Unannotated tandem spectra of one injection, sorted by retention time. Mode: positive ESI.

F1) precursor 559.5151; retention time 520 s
Mid: [233.907]
High: [342.772 345.156 345.778 347.788 396.148 450.072 545.799 557.414]
Top: [97.098 351.184]

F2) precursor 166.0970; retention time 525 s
Low: [124.086]
Top: [166.098]

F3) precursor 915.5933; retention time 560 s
Low: [189.067 197.112 291.119 299.259 347.101 349.111 405.130 552.515 645.417 646.343 673.314 673.386 674.377 686.430 912.630 913.310]
Mid: [645.344]
Top: [915.603]

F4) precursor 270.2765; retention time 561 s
Low: [251.186]
Top: [270.279]

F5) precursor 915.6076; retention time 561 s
Low: [203.128 248.140 249.119 299.922 313.287 329.300 334.971 338.366 511.330 631.364 631.568 646.356 647.344 688.392]
Mid: [405.161 645.343 673.377]
Top: [915.604]

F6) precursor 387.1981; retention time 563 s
Low: [97.027 185.090 291.099 339.039 341.182 385.308]
Mid: [385.247]
Top: [387.195]

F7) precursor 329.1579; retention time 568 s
Mid: [162.902 270.286 288.918]
Top: [329.158]

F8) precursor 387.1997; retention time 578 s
Low: [341.239]
Mid: [189.122 196.923 341.191 385.229]
High: [385.257]
Top: [387.196]

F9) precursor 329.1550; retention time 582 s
Mid: [222.851 239.092 254.176 263.888 270.257 270.279 286.897 327.108]
Top: [329.158]

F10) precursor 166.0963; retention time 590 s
Mid: [124.090]
Top: [166.096]

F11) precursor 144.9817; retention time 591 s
Top: [121.964 144.981]

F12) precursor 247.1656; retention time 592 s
Low: [125.084 160.901 204.092]
Mid: [148.085 165.108 189.114 206.136]
Top: [124.084]

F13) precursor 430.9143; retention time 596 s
Low: [227.026 227.922 305.130 429.322]
Mid: [205.111 226.921 348.794 362.922]
High: [158.964]
Top: [226.949]

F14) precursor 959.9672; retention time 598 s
Low: [79.073 123.937 348.899 446.697 669.486 806.519 810.469 832.064 852.017 875.544 957.986]
Top: [959.971]

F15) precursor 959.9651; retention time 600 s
Low: [289.936 298.902 305.856 324.889 330.953 342.242 462.002 471.251 518.886 525.924 536.792 614.072 705.997 774.564 788.477 957.908 957.971]
Top: [959.970]

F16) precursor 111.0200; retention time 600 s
Mid: [108.866 109.018]
High: [87.002 88.002 96.006]
Top: [99.013]

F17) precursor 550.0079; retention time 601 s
Mid: [246.787 279.943 322.917 453.945 528.991 541.896]
High: [210.905 229.925 232.917 238.954 246.917 299.948 319.923 321.930 526.985]
Top: [115.958 133.971 247.933]

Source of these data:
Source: Staphylococcus aureus
MS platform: maXis
Study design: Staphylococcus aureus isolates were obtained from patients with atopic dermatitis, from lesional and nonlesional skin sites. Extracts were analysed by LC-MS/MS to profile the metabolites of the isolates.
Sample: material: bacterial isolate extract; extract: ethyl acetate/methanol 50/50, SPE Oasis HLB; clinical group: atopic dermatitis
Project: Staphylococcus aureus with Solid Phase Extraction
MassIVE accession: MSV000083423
